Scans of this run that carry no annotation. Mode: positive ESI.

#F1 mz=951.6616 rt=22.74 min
strong (>30%): 951.6613
weak (<5%): 90.9774 226.9524 639.3599

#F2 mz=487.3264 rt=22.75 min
strong (>30%): 487.3253
medium (5-30%): 485.3575

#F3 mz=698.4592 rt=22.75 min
strong (>30%): 698.4589
weak (<5%): 90.9770 226.9524 309.2802 321.2429 696.4673

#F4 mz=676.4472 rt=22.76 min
strong (>30%): 676.4465
medium (5-30%): 265.9626 309.2800
weak (<5%): 90.9770 226.9514 270.9766 305.2500 610.4096

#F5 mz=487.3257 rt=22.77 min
strong (>30%): 487.3253
weak (<5%): 485.3608

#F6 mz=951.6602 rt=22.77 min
strong (>30%): 951.6614
weak (<5%): 90.9769 226.9521

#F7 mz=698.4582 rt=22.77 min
strong (>30%): 698.4586
medium (5-30%): 226.9521 309.2799
weak (<5%): 90.9773 321.2431 362.9262 632.4203 632.9194

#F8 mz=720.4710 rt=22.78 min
strong (>30%): 720.4707
weak (<5%): 90.9768 226.9517 309.2802 505.4023 687.4669 718.4537

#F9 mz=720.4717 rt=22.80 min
strong (>30%): 720.4713
weak (<5%): 90.9763 226.9522 309.2793 321.2435 717.9694 718.4520 718.4700

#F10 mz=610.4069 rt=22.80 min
strong (>30%): 610.4069
weak (<5%): 270.9784

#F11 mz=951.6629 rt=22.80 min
strong (>30%): 951.6605
weak (<5%): 90.9775 226.9514 949.6375

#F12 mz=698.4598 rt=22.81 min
strong (>30%): 698.4583
medium (5-30%): 309.2794
weak (<5%): 90.9766 226.9510 362.9294 632.4175 632.9182

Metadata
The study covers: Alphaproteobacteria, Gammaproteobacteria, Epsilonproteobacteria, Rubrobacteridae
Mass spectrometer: maXis
Study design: Sixty difficult-to-grow marine and terrestrial bacterial strains from four phyla were cultivated and their intracellular metabolomes profiled by LC-MS/MS. The aim was to compare metabolic potential across strains and phyla and pre-select promising producers of novel natural products. The design has one extract per strain and no treatment groups.
Extract: acetone extract of biomass
Material: bacterial cells
Method: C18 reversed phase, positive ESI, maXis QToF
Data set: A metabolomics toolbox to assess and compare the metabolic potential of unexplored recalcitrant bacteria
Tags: recalcitrant bacteria, marine bacteria, soil bacteria, novel bacteria species
